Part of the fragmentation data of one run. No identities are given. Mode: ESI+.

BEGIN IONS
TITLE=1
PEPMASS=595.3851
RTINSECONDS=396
90.976 4
106.965 6
140.063 3
144.929 7
155.061 5
158.961 6
184.890 16
185.885 3
213.050 13
252.877 9
261.111 5
266.859 4
267.235 4
272.120 4
298.352 5
311.296 8
313.333 4
327.245 3
338.346 5
346.787 5
352.332 5
409.110 4
420.908 5
439.249 5
453.167 3
465.245 4
469.303 5
478.210 3
493.243 4
510.264 3
521.763 4
592.348 8
592.413 10
593.240 3
593.345 8
595.385 100
END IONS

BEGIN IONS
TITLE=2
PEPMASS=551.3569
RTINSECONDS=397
109.032 5
156.075 4
158.962 2
159.096 3
179.143 4
184.891 3
188.066 3
217.196 4
219.136 4
243.848 4
246.108 4
252.877 3
262.113 3
284.291 3
322.161 3
345.240 5
346.249 3
357.836 4
396.015 2
411.098 4
425.200 4
437.266 6
438.280 3
446.022 4
465.174 3
465.235 2
476.974 3
485.160 3
511.358 5
519.284 5
530.465 2
543.607 4
548.319 9
548.487 3
549.385 2
551.354 100
END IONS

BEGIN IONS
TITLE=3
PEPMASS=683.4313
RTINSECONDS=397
80.947 5
90.937 3
147.078 4
158.967 4
174.034 6
184.073 5
200.952 4
216.963 6
217.120 5
223.066 3
226.946 5
279.161 4
294.863 5
299.108 4
310.935 3
312.238 4
312.975 4
343.134 3
346.796 4
357.141 4
371.104 6
382.023 3
413.219 6
415.194 3
460.083 3
479.740 3
504.794 3
513.233 4
516.302 5
521.269 5
571.161 3
574.967 3
683.440 100
END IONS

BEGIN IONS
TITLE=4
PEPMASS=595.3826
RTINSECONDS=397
119.087 3
125.086 6
128.954 3
156.075 7
158.969 4
169.097 4
184.885 6
200.104 3
200.954 11
216.943 2
238.938 3
245.097 3
252.876 8
257.057 3
283.265 3
284.845 4
310.314 2
320.845 3
320.866 4
332.172 3
340.354 3
364.796 3
389.855 4
409.110 4
439.468 3
469.242 3
510.285 2
557.270 3
565.685 3
592.342 5
595.383 100
END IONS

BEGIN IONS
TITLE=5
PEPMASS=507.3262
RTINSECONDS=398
133.098 7
159.002 8
183.073 7
184.891 8
224.881 7
232.913 8
321.183 6
323.264 6
324.315 4
346.790 5
381.179 13
391.311 5
438.262 4
439.272 4
504.815 8
507.328 100
END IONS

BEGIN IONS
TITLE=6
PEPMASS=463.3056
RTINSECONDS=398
93.067 10
123.016 8
184.891 8
260.168 9
266.182 7
284.840 6
299.054 5
303.164 9
323.050 10
326.966 8
336.227 12
337.163 12
361.165 9
377.200 7
391.158 7
434.209 8
461.337 5
463.303 100
END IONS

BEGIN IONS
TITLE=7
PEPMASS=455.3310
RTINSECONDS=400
83.087 8
115.038 13
127.036 13
127.073 14
138.054 12
139.109 18
140.959 9
142.999 14
146.012 9
158.976 10
184.890 6
200.951 11
209.031 13
212.242 13
226.216 11
238.083 8
250.887 12
252.879 12
254.960 8
283.265 12
315.189 11
317.213 9
390.242 9
395.177 6
437.208 8
439.225 11
440.107 7
447.305 12
452.492 9
453.002 12
455.334 100
END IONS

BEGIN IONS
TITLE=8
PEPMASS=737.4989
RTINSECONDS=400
90.974 8
109.100 6
158.965 19
174.958 9
200.932 9
226.949 13
234.903 7
258.910 10
259.929 11
264.933 18
318.864 8
319.220 10
326.827 6
328.893 9
331.901 8
336.923 8
343.227 15
344.860 6
378.796 9
412.912 8
426.148 6
444.277 9
451.152 7
465.277 12
468.124 6
483.161 6
485.403 7
513.281 10
556.418 7
574.767 8
644.020 9
673.491 7
675.518 13
692.507 14
734.940 11
737.508 100
END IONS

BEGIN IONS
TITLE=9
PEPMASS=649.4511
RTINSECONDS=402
107.961 2
116.103 5
135.005 9
164.924 5
182.890 4
185.882 3
242.955 4
262.981 2
271.123 3
284.954 2
288.949 3
311.294 3
311.839 4
317.207 4
341.138 3
343.235 4
380.945 5
394.881 3
403.268 3
425.214 4
446.901 2
450.265 4
464.199 2
470.186 5
515.362 4
519.272 3
528.473 3
537.159 4
553.396 3
563.141 2
616.150 2
646.283 3
647.354 5
647.497 2
649.448 100
END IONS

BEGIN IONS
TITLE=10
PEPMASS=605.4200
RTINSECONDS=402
83.061 4
84.045 5
123.085 7
124.047 5
145.000 4
158.972 5
184.887 6
185.060 3
200.953 58
213.075 3
215.084 6
215.102 6
216.920 8
232.916 6
242.847 5
264.934 4
268.963 7
275.165 3
290.146 8
317.117 4
336.929 15
348.800 6
352.836 6
376.868 3
436.237 3
438.279 4
471.169 3
533.299 6
550.277 4
557.477 4
563.266 6
586.553 6
603.374 2
605.425 100
END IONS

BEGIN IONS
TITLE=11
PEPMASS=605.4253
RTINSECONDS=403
128.956 7
158.963 6
184.886 10
200.951 88
211.088 5
226.952 4
252.870 4
262.866 7
286.864 5
296.197 5
333.073 4
336.924 10
342.768 6
356.842 4
363.929 7
412.213 4
435.257 5
461.195 4
464.369 4
470.112 5
471.338 6
472.333 5
605.428 100
END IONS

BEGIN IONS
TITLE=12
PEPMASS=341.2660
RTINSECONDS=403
82.072 9
83.075 10
84.087 9
97.101 7
98.104 9
100.073 10
100.113 8
106.966 5
109.100 7
121.103 10
125.136 10
128.105 19
133.087 7
135.114 8
147.078 8
153.122 7
158.960 7
163.037 7
165.142 7
167.144 7
171.150 8
173.060 10
201.107 9
203.103 6
271.162 8
284.814 6
288.110 8
296.317 6
338.345 9
339.273 6
341.262 100
END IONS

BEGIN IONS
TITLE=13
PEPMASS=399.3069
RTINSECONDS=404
81.068 7
83.085 8
95.083 6
106.038 8
128.954 8
129.025 12
139.004 7
157.008 4
269.220 6
287.107 6
311.293 6
344.094 7
357.283 7
397.245 5
399.307 100
END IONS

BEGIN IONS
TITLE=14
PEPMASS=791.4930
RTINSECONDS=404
80.949 5
184.073 5
191.107 5
226.953 13
247.891 9
298.913 4
318.874 5
320.861 5
339.264 8
352.848 4
373.311 4
382.980 9
386.976 4
389.851 5
396.118 5
403.147 5
418.211 5
448.215 7
450.870 7
453.132 5
483.005 5
492.752 6
496.274 5
506.327 8
515.704 7
614.103 5
621.317 5
632.671 5
633.122 5
659.334 6
676.683 5
731.046 5
731.513 8
732.326 5
788.879 5
791.490 100
END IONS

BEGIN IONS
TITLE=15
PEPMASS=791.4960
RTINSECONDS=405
80.947 7
90.978 24
146.911 8
167.096 5
174.953 14
200.952 13
216.064 5
226.950 21
237.116 6
241.153 8
252.874 5
280.007 5
291.939 6
330.854 4
337.937 6
379.032 6
385.183 6
437.195 5
453.799 5
471.226 4
477.197 6
478.141 7
494.487 7
500.861 4
514.229 4
543.190 9
595.969 4
609.706 5
614.050 5
645.220 7
661.349 5
735.441 17
751.479 5
768.980 6
773.916 6
791.486 100
END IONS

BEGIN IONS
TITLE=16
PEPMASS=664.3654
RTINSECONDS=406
135.117 3
164.080 3
184.893 2
216.918 4
226.957 8
252.875 7
266.171 3
293.104 3
311.290 4
320.865 5
326.805 2
330.135 3
339.110 3
346.796 3
347.063 3
357.904 3
388.845 4
416.806 3
431.304 3
475.308 3
495.275 3
545.816 3
546.315 6
546.469 3
590.289 3
593.032 3
597.113 3
608.316 4
609.314 5
621.377 3
632.426 3
660.548 3
661.344 3
661.642 3
662.347 3
664.368 100
END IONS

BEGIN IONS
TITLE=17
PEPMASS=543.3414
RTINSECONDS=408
90.975 6
151.074 4
200.951 25
252.876 5
407.241 100
408.244 29
409.249 8
476.292 7
487.245 5
487.277 4
543.342 61
END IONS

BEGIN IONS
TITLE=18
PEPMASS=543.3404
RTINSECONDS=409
200.955 11
232.130 5
407.240 100
408.247 22
474.275 5
476.300 38
477.301 5
487.262 5
543.341 40
END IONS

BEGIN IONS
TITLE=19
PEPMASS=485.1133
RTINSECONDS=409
106.082 17
115.001 15
128.954 10
135.143 6
148.983 6
158.962 10
216.925 10
220.206 14
226.953 15
232.922 10
235.128 8
277.180 7
283.173 8
284.269 9
284.823 9
287.938 8
297.209 7
300.840 10
373.968 17
385.182 9
437.224 8
455.274 10
478.292 7
485.119 100
END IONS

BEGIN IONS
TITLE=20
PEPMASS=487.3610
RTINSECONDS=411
90.975 10
128.955 2
147.003 5
147.991 5
158.964 10
176.980 5
200.204 3
216.928 7
218.916 3
226.956 4
226.994 2
244.108 4
245.150 3
246.231 3
252.877 3
282.175 6
282.892 3
283.030 3
285.808 3
287.194 3
338.173 2
350.798 4
369.221 3
396.454 2
399.292 4
429.279 3
435.170 4
447.294 3
484.585 3
485.072 3
485.112 7
487.360 100
END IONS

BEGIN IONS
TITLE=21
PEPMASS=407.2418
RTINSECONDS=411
81.018 7
83.082 8
89.015 11
90.981 11
121.062 7
134.096 11
135.007 11
149.017 12
149.058 7
173.015 6
200.952 10
207.051 7
298.186 5
321.180 9
341.203 8
351.176 11
360.311 9
405.176 14
405.304 5
405.416 5
407.240 100
END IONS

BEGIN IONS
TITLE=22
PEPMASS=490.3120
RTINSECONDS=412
90.977 6
432.239 8
434.245 5
487.361 18
488.296 100
488.365 9
490.315 68
END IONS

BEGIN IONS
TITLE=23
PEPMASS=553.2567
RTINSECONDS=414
83.058 5
84.059 1
137.059 2
139.044 2
158.959 3
159.084 2
159.974 2
244.131 2
279.159 1
282.282 1
291.085 2
307.152 2
309.283 2
324.803 1
334.277 2
335.194 2
349.189 1
350.050 2
396.163 2
407.240 5
415.273 2
419.183 7
420.183 3
420.914 2
435.316 2
437.262 3
477.211 2
488.293 6
491.371 2
530.365 2
538.155 2
550.451 2
550.629 23
551.337 2
551.638 7
553.257 100
END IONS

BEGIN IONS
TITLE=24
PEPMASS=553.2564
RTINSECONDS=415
80.947 1
90.979 6
96.089 1
120.003 1
158.964 2
175.074 1
179.109 1
184.904 1
186.888 1
236.971 1
238.885 1
264.926 1
273.076 2
275.167 1
280.134 1
282.884 1
283.268 2
341.308 2
358.137 1
377.176 1
399.273 1
419.181 6
437.271 2
441.252 1
451.213 1
484.209 1
507.481 2
550.303 2
550.550 1
550.629 21
550.770 2
551.310 2
551.350 3
551.421 1
551.630 13
553.257 100
END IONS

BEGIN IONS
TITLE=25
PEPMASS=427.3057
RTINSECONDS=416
80.950 8
81.070 7
90.976 93
91.008 8
109.103 8
127.110 8
139.039 11
158.965 78
169.032 10
173.083 11
179.923 9
179.981 5
189.016 7
198.181 5
226.950 33
253.232 6
278.132 8
288.945 7
301.141 14
302.138 7
311.307 7
313.223 6
315.017 9
315.118 8
369.103 7
389.142 11
425.285 21
427.306 100
END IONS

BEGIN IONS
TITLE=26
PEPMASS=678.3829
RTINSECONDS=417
90.976 6
158.962 5
200.952 100
226.950 11
268.940 7
336.926 7
405.911 4
472.230 4
675.377 6
675.423 5
678.384 55
END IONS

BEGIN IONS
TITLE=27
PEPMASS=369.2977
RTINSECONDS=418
83.060 9
85.098 10
109.109 5
165.920 10
177.163 7
184.888 17
185.893 10
189.050 6
192.150 8
213.169 7
244.017 7
257.181 5
267.005 7
350.175 10
369.298 100
END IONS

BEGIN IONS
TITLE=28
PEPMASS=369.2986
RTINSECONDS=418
121.099 4
142.952 4
151.070 3
184.891 17
209.076 2
233.157 2
283.087 4
284.078 4
285.304 5
325.332 3
366.967 3
369.298 100
END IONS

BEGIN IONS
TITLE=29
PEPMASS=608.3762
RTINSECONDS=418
83.060 4
158.962 4
200.952 100
226.954 5
336.928 24
404.924 7
407.240 6
605.411 6
605.443 4
606.420 4
608.375 66
END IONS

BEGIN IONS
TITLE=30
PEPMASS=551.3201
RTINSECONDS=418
76.997 3
91.056 6
97.102 4
133.070 4
192.104 4
276.931 3
294.172 4
298.343 6
299.347 3
337.162 4
365.116 3
381.111 5
393.186 7
404.194 2
409.291 3
422.970 3
425.212 3
437.255 6
439.224 3
449.271 5
483.008 3
485.108 3
485.333 3
486.132 3
487.382 4
491.277 5
493.308 3
495.256 20
497.843 3
531.452 3
534.116 3
535.159 3
549.260 4
549.339 3
549.542 3
551.321 100
END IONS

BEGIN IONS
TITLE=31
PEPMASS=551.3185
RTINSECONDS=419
80.946 4
90.978 4
99.041 4
138.033 6
184.891 10
200.950 6
203.068 4
216.921 7
226.947 4
237.186 5
245.062 5
251.131 4
252.876 4
296.336 4
298.345 5
302.840 5
313.192 4
334.880 4
340.194 4
341.014 7
341.126 4
353.196 4
393.190 11
437.280 6
438.273 6
439.197 5
449.253 5
468.272 4
491.347 6
495.250 14
496.230 4
496.259 9
549.292 6
549.366 4
549.627 4
551.319 100
END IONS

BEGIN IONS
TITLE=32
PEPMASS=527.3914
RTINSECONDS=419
90.977 30
91.054 4
122.945 6
158.961 6
184.887 14
190.902 6
200.966 7
201.093 6
202.080 7
202.900 5
217.162 5
226.952 4
232.925 4
237.012 5
252.873 21
252.966 3
253.871 4
256.978 5
257.125 4
263.064 5
268.300 5
269.136 9
283.265 6
290.059 3
292.120 6
311.288 4
323.168 6
335.188 4
340.990 4
396.186 4
438.210 4
513.221 5
522.253 5
524.614 5
525.291 5
527.393 100
END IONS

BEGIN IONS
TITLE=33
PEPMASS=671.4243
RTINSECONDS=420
90.978 3
128.958 6
158.963 11
161.026 7
200.955 13
222.977 4
226.956 12
244.059 4
279.157 10
280.163 6
312.308 5
315.195 3
353.132 4
357.107 4
360.218 14
407.233 10
408.239 5
415.248 4
420.874 3
424.812 4
446.718 3
501.153 4
511.256 3
535.337 4
541.289 5
541.358 5
553.268 4
588.348 3
613.437 4
615.395 7
615.954 5
624.055 4
652.181 5
667.645 4
669.406 11
671.424 100
END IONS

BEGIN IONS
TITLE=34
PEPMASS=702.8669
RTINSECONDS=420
90.978 18
158.965 27
172.956 4
226.951 100
227.955 10
242.938 6
294.867 6
294.940 9
357.192 4
362.929 5
363.924 9
430.916 8
699.478 8
END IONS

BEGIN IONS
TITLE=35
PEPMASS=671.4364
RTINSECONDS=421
109.080 3
151.077 4
152.075 2
192.921 2
200.957 15
264.936 3
268.940 2
279.162 6
283.268 2
329.067 3
332.953 2
336.932 5
357.257 3
360.220 33
361.228 15
407.247 54
408.249 15
446.819 2
604.394 13
605.391 5
615.367 9
616.385 6
669.413 6
671.434 100
END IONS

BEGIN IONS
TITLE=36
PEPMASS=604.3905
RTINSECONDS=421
90.978 2
128.960 2
158.966 2
159.063 1
165.075 1
183.087 1
200.957 17
203.035 1
210.097 1
226.949 2
227.130 1
260.922 2
262.872 2
279.154 1
322.172 1
329.182 1
336.936 1
341.255 2
353.179 1
370.991 1
381.176 1
407.243 1
413.238 1
416.172 1
462.269 1
489.255 1
492.268 1
546.307 2
548.330 7
549.329 3
571.701 1
577.394 1
598.425 1
602.027 1
602.375 11
604.391 100
END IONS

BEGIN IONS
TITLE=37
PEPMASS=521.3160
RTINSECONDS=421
90.974 3
140.070 3
182.896 2
184.890 10
200.956 3
249.925 9
252.879 11
264.268 2
270.328 4
282.247 3
297.135 2
299.069 2
317.901 2
321.152 2
353.131 2
373.166 3
409.182 2
410.868 2
433.427 2
435.175 4
436.233 2
436.260 4
437.217 3
451.008 2
463.220 3
465.247 10
466.257 6
467.249 4
475.188 3
484.329 3
517.679 3
518.344 2
518.487 4
519.293 2
519.365 7
521.317 100
END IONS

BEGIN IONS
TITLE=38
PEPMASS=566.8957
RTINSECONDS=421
81.070 4
90.978 37
131.089 5
158.966 100
167.110 5
171.040 5
182.917 5
184.896 7
224.883 4
226.879 11
226.953 98
228.965 7
233.151 4
279.165 11
282.288 5
283.280 5
292.207 5
294.934 4
308.123 6
309.329 4
310.311 12
311.309 11
319.063 5
325.187 5
352.928 5
408.245 6
412.260 6
435.243 5
438.214 5
455.360 5
465.320 6
500.297 5
501.044 5
551.309 5
562.231 5
564.615 28
END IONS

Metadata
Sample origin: Cutibacterium acnes
Acquired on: maXis
Study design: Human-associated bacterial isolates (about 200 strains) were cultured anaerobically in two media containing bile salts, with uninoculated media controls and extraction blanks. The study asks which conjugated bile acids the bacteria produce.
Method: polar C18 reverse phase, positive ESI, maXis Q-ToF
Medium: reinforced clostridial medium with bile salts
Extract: methanol
Material: bacterial culture
Time: 72 h anaerobic incubation
Strain: Propionibacterium acnes HL053PA1
Project: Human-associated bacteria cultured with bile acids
